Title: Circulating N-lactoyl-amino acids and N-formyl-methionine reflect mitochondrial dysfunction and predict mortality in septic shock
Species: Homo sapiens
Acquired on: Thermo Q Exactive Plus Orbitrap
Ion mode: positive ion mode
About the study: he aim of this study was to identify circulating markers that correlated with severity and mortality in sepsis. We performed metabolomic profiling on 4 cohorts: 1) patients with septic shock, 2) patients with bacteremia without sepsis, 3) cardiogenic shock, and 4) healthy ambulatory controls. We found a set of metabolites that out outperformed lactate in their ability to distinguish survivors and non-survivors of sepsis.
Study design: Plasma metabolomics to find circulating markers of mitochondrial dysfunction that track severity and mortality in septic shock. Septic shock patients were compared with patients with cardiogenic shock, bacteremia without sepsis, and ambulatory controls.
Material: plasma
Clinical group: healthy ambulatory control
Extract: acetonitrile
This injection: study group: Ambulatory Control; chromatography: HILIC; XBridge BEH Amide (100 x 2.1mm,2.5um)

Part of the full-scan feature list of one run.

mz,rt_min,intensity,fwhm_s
670.044,4.97,2.2e5,7
817.040,4.97,2.0e5,5
692.026,4.97,1.9e5,6
224.113,4.97,1.6e5,19
839.020,4.97,1.5e5,5
147.121,4.97,1.5e5,6
82.065,4.99,5.6e5,7
196.023,4.99,4.9e5,7
322.157,4.99,3.7e5,9
185.960,4.99,2.7e5,7
184.037,4.99,1.9e5,5
556.020,4.99,7.4e4,5
141.066,5.01,1.0e6,7
441.997,5.01,5.8e5,8
241.085,5.01,4.8e5,5
246.095,5.01,4.7e5,5
252.115,5.01,3.9e5,5
567.012,5.01,2.2e5,6
216.009,5.01,1.6e5,8
273.130,5.01,1.5e5,5
95.060,5.01,1.3e5,12
197.090,5.03,9.9e5,5
231.134,5.03,8.7e5,5
211.069,5.03,7.6e5,3
420.015,5.03,5.8e5,9
316.982,5.03,5.7e5,7
388.082,5.03,5.6e5,3
410.064,5.03,5.2e5,5
212.103,5.03,3.7e5,5
295.000,5.03,3.5e5,10
162.113,5.03,3.4e5,5
204.030,5.03,3.2e5,6
513.096,5.03,2.7e5,5
299.085,5.03,2.1e5,5
359.135,5.03,1.7e5,8
286.119,5.03,1.4e5,5
501.198,5.03,1.3e5,12
471.531,5.03,7.1e4,6
188.176,5.03,6.0e4,21
158.092,5.05,1.0e6,6
140.068,5.05,8.7e5,7
199.069,5.05,4.3e5,6
209.062,5.05,4.3e5,5
157.097,5.05,4.1e5,8
233.063,5.05,3.1e5,7
134.092,5.05,2.8e5,6
131.082,5.05,2.7e5,9
98.060,5.05,2.5e5,8
430.161,5.05,2.2e5,9
167.074,5.05,1.5e5,10
230.133,5.05,1.2e5,13
142.086,5.05,1.2e5,6
202.955,5.05,1.1e5,7
457.161,5.05,8.7e4,7
153.065,5.05,7.6e4,26
81.053,5.05,4.1e4,16
221.042,5.07,7.9e5,6
273.018,5.07,6.6e5,9
391.102,5.07,6.5e5,16
145.097,5.07,5.7e5,6
403.142,5.07,5.7e5,16
221.063,5.07,3.4e5,15
115.392,5.07,2.5e5,7
116.755,5.07,2.4e5,8
163.978,5.07,2.4e5,17
413.096,5.07,1.6e5,17
388.133,5.07,1.5e5,13
189.031,5.07,1.5e5,8
393.117,5.07,1.2e5,6
128.107,5.07,1.2e5,35
394.153,5.07,1.1e5,13
477.213,5.07,1.0e5,8
419.116,5.07,9.6e4,12
265.116,5.07,9.4e4,8
277.103,5.07,8.5e4,10
182.048,5.09,8.2e5,8
183.087,5.09,7.9e5,6
197.053,5.09,5.8e5,7
118.123,5.09,5.4e5,10
174.087,5.09,3.8e5,12
88.039,5.09,3.8e5,12
165.076,5.09,3.8e5,5
249.096,5.09,3.3e5,13
123.044,5.09,2.8e5,9
418.132,5.09,2.4e5,7
129.054,5.09,2.4e5,5
161.033,5.09,1.9e5,5
364.020,5.09,1.8e5,5
230.114,5.09,1.7e5,5
217.118,5.09,1.5e5,12
147.044,5.09,1.3e5,9
192.087,5.09,1.3e5,8
572.235,5.09,1.1e5,14
218.092,5.09,1.1e5,16
362.005,5.09,1.1e5,6
386.124,5.09,1.1e5,8
103.050,5.09,1.0e5,20
111.044,5.09,9.9e4,5
224.044,5.09,9.3e4,13
211.047,5.09,8.9e4,5
160.043,5.09,8.7e4,7
225.068,5.09,8.2e4,8
169.058,5.11,4.7e5,5
161.129,5.11,4.4e5,18
86.060,5.11,3.4e5,13
240.095,5.11,2.3e5,5
224.095,5.11,1.1e5,19
133.105,5.11,7.9e4,8
201.087,5.11,7.3e4,7
198.088,5.13,5.4e5,6
306.048,5.13,4.7e5,6
241.129,5.13,3.4e5,8
112.050,5.13,1.8e5,5
207.066,5.13,1.6e5,14
220.030,5.13,1.1e5,13
113.071,5.13,6.1e4,18
120.090,5.13,5.5e4,5
95.049,5.13,5.0e4,10
177.033,5.15,3.2e5,6
150.077,5.15,2.5e5,6
221.113,5.15,2.3e5,6
220.118,5.15,1.7e5,7
203.149,5.15,1.5e5,10
155.043,5.15,1.3e5,8
209.173,5.15,1.2e5,12
227.045,5.15,1.1e5,14
464.053,5.15,1.1e5,10
202.019,5.15,6.4e4,6
87.045,5.15,6.2e4,6
89.042,5.17,1.0e6,7
161.092,5.17,8.5e5,5
136.076,5.17,8.0e5,12
145.050,5.17,7.6e5,13
165.055,5.17,7.6e5,10
151.070,5.17,7.1e5,7
317.056,5.17,6.5e5,18
119.016,5.17,6.4e5,10
150.058,5.17,6.4e5,9
203.045,5.17,5.9e5,9
203.063,5.17,5.7e5,12
130.050,5.17,4.3e5,18
97.028,5.17,4.0e5,7
127.039,5.17,3.7e5,7
396.126,5.17,3.1e5,16
163.060,5.17,3.0e5,9
203.114,5.17,2.8e5,9
184.072,5.17,2.7e5,6
174.957,5.17,2.6e5,8
239.106,5.17,2.6e5,9
144.066,5.17,2.5e5,15
133.032,5.17,2.0e5,9
185.103,5.17,1.8e5,7
188.071,5.17,1.8e5,9
415.133,5.17,1.8e5,8
392.166,5.17,1.6e5,7
109.029,5.17,1.5e5,10
119.049,5.17,1.5e5,9
126.055,5.17,1.5e5,9
115.050,5.17,1.5e5,6
392.105,5.17,1.4e5,15
184.133,5.17,1.3e5,6
112.018,5.17,1.3e5,6
305.082,5.17,1.2e5,7
221.025,5.17,1.2e5,14
402.146,5.17,1.2e5,17
175.071,5.17,1.1e5,7
123.055,5.17,1.1e5,7
334.093,5.17,1.1e5,5
176.953,5.17,9.7e4,6
365.105,5.17,9.5e4,8
141.041,5.17,9.4e4,6
525.121,5.17,8.3e4,7
158.045,5.17,7.7e4,5
398.125,5.17,7.7e4,15
133.097,5.17,7.4e4,15
96.044,5.17,7.4e4,13
263.995,5.17,7.2e4,5
340.113,5.17,6.9e4,8
232.554,5.17,6.7e4,6
386.146,5.17,6.4e4,6
206.122,5.17,6.0e4,5
172.957,5.17,5.8e4,6
162.076,5.18,6.7e5,19
117.068,5.18,6.5e5,8
168.096,5.18,5.9e5,7
247.092,5.18,4.7e5,5
102.045,5.18,4.4e5,7
174.113,5.18,3.5e5,11
111.020,5.18,3.1e5,7
133.059,5.18,2.9e5,7
169.080,5.18,2.7e5,8
261.088,5.18,2.6e5,16
205.097,5.18,2.4e5,12
120.081,5.18,2.1e5,12
390.105,5.18,1.9e5,16
247.060,5.18,1.8e5,10
139.988,5.18,1.8e5,10
371.125,5.18,1.7e5,5
245.150,5.18,1.7e5,21
302.072,5.18,1.5e5,6
203.102,5.18,1.3e5,9
163.035,5.18,1.3e5,6
339.038,5.18,1.3e5,9
115.049,5.18,1.3e5,7
150.086,5.18,1.2e5,7
160.025,5.18,1.2e5,8
178.071,5.18,1.0e5,7
160.060,5.18,9.4e4,8
398.187,5.18,8.6e4,6
184.047,5.18,7.9e4,6
166.081,5.18,7.5e4,7
212.041,5.18,7.4e4,6
86.050,5.18,6.8e4,7
314.147,5.18,6.2e4,14
192.069,5.18,5.9e4,8
164.033,5.18,5.6e4,6
197.001,5.18,5.2e4,15
281.113,5.20,2.9e5,4
227.083,5.20,2.6e5,15
74.060,5.20,2.3e5,12
421.152,5.20,1.6e5,6
214.130,5.20,1.2e5,5
215.984,5.20,1.1e5,9
203.151,5.20,1.1e5,13
281.164,5.20,1.1e5,5
409.112,5.20,9.9e4,10
180.069,5.20,9.4e4,13
187.079,5.20,8.2e4,10
76.039,5.20,5.9e4,25
132.066,5.22,8.4e5,7
80.050,5.22,6.4e5,60
179.049,5.22,4.3e5,5
277.090,5.22,4.3e5,5
285.116,5.22,3.2e5,5
111.055,5.22,1.8e5,18
105.068,5.22,1.4e5,6
202.957,5.22,1.2e5,8
302.094,5.22,1.1e5,5
541.083,5.22,1.1e5,7
116.085,5.22,1.1e5,7
547.103,5.22,1.1e5,6
269.136,5.22,1.0e5,7
413.083,5.22,8.4e4,8
218.139,5.22,8.4e4,6
419.104,5.22,7.6e4,14
138.066,5.22,4.2e4,11
142.086,5.24,6.9e5,6
104.107,5.24,5.9e5,13
283.140,5.24,3.4e5,5
359.124,5.24,3.1e5,22
164.092,5.24,3.0e5,9
202.069,5.24,2.8e5,10
313.046,5.24,2.5e5,10
208.089,5.24,2.3e5,10
263.056,5.24,1.4e5,8
288.088,5.24,1.2e5,8
289.072,5.24,9.9e4,11
210.073,5.24,8.3e4,14
330.098,5.24,8.2e4,19
195.074,5.24,7.8e4,6
97.040,5.24,7.4e4,15
261.077,5.24,7.0e4,15
159.113,5.24,4.8e4,17
126.066,5.24,4.4e4,10
350.154,5.26,1.1e6,5
132.077,5.26,1.1e6,5
263.074,5.26,1.0e6,6
366.116,5.26,7.7e5,5
372.136,5.26,7.5e5,5
191.103,5.26,7.2e5,5
321.082,5.26,7.0e5,6
176.092,5.26,4.4e5,6
147.113,5.26,2.6e5,8
307.138,5.26,2.6e5,4
146.092,5.26,2.0e5,7
413.141,5.26,1.9e5,5
396.039,5.26,1.9e5,4
318.095,5.26,1.8e5,5
81.045,5.26,1.5e5,14
202.101,5.26,1.3e5,13
242.113,5.26,1.3e5,5
297.094,5.26,1.2e5,4
110.060,5.26,1.1e5,6
189.123,5.26,9.9e4,7
202.082,5.26,9.3e4,5
312.051,5.26,6.4e4,8
254.100,5.26,6.2e4,6
249.085,5.26,6.0e4,8
214.090,5.26,5.3e4,10
122.071,5.26,5.1e4,13
87.055,5.26,5.0e4,10
139.050,5.26,4.8e4,9
228.232,5.26,4.7e4,15
171.169,5.26,4.4e4,11
112.076,5.26,4.2e4,14
161.038,5.26,3.8e4,5
245.083,5.28,8.8e5,6
285.156,5.28,7.3e5,5
191.018,5.28,7.1e5,6
229.088,5.28,6.8e5,5
156.077,5.28,5.2e5,18
334.140,5.28,4.9e5,5
147.076,5.28,4.7e5,16
110.071,5.28,3.5e5,6
74.096,5.28,2.8e5,83
205.119,5.28,2.7e5,7
397.111,5.28,2.2e5,5
190.107,5.28,1.8e5,11
72.044,5.28,9.7e4,6
170.093,5.28,8.8e4,20
227.139,5.28,8.6e4,5
258.109,5.28,8.4e4,5
139.098,5.28,7.0e4,6
90.091,5.28,6.1e4,19
152.071,5.28,5.8e4,17
182.092,5.28,5.7e4,14
392.288,5.28,4.6e4,13
225.207,5.28,4.6e4,12
154.061,5.28,4.5e4,10
217.107,5.28,4.5e4,10
192.102,5.28,4.4e4,8
111.092,5.28,4.1e4,10
255.101,5.28,3.8e4,6
114.092,5.30,7.2e5,14
120.066,5.30,6.5e5,13
88.076,5.30,5.1e5,14
337.064,5.30,4.2e5,5
221.113,5.30,4.2e5,5
228.098,5.30,3.5e5,5
210.062,5.30,3.0e5,5
215.139,5.30,2.8e5,21
85.040,5.30,2.1e5,118
255.145,5.30,2.0e5,5
267.109,5.30,2.0e5,4
359.046,5.30,1.9e5,5
337.143,5.30,1.4e5,16
194.102,5.30,1.1e5,14
243.134,5.30,7.8e4,18
172.072,5.30,7.6e4,14
408.180,5.30,7.5e4,14
98.071,5.30,6.8e4,15
213.123,5.30,6.2e4,8
136.062,5.30,5.7e4,8
172.097,5.30,5.3e4,14
124.039,5.30,5.1e4,18
89.071,5.30,5.0e4,13
130.159,5.30,4.7e4,12
485.084,5.30,3.7e4,5
93.022,5.30,3.4e4,7
417.198,5.32,9.2e5,5
131.118,5.32,8.6e5,8
194.118,5.32,5.3e5,40
236.149,5.32,4.5e5,6
381.028,5.32,3.0e5,7
75.055,5.32,2.9e5,13
307.026,5.32,2.8e5,10
125.071,5.32,1.6e5,13
344.207,5.32,1.2e5,10
349.073,5.32,1.2e5,6
346.222,5.32,1.2e5,5
226.155,5.32,1.2e5,6
355.093,5.32,1.0e5,5
267.120,5.32,7.7e4,7
306.030,5.32,7.6e4,7
254.026,5.32,5.9e4,7
73.076,5.32,5.3e4,11
187.144,5.32,5.1e4,10
230.186,5.32,5.0e4,7
173.129,5.32,3.8e4,7
119.073,5.34,1.1e6,6
117.066,5.34,1.0e6,6
212.999,5.34,6.9e5,7
93.065,5.34,5.5e5,5
403.010,5.34,2.0e5,4
247.129,5.34,1.1e5,5
104.992,5.34,9.5e4,11
175.144,5.34,4.9e4,6
177.087,5.34,4.6e4,6
293.063,5.36,8.2e5,6
160.097,5.36,6.4e5,10
159.077,5.36,3.3e5,5
228.974,5.36,3.0e5,5
131.082,5.36,2.6e5,6
166.086,5.38,9.7e5,4
282.903,5.38,2.9e5,7
221.025,5.38,1.5e5,5
227.045,5.38,1.4e5,5
224.043,5.38,1.3e5,5
402.098,5.38,7.4e4,6
283.063,5.40,1.1e6,5
120.966,5.40,4.3e5,12
158.021,5.40,3.5e5,5
244.947,5.40,3.2e5,9
476.744,5.40,2.5e5,5
162.899,5.40,2.4e5,6
414.744,5.40,2.0e5,5
179.982,5.42,3.0e5,7
375.098,5.42,2.3e5,8
198.053,5.42,2.1e5,6
84.911,5.44,5.4e5,17
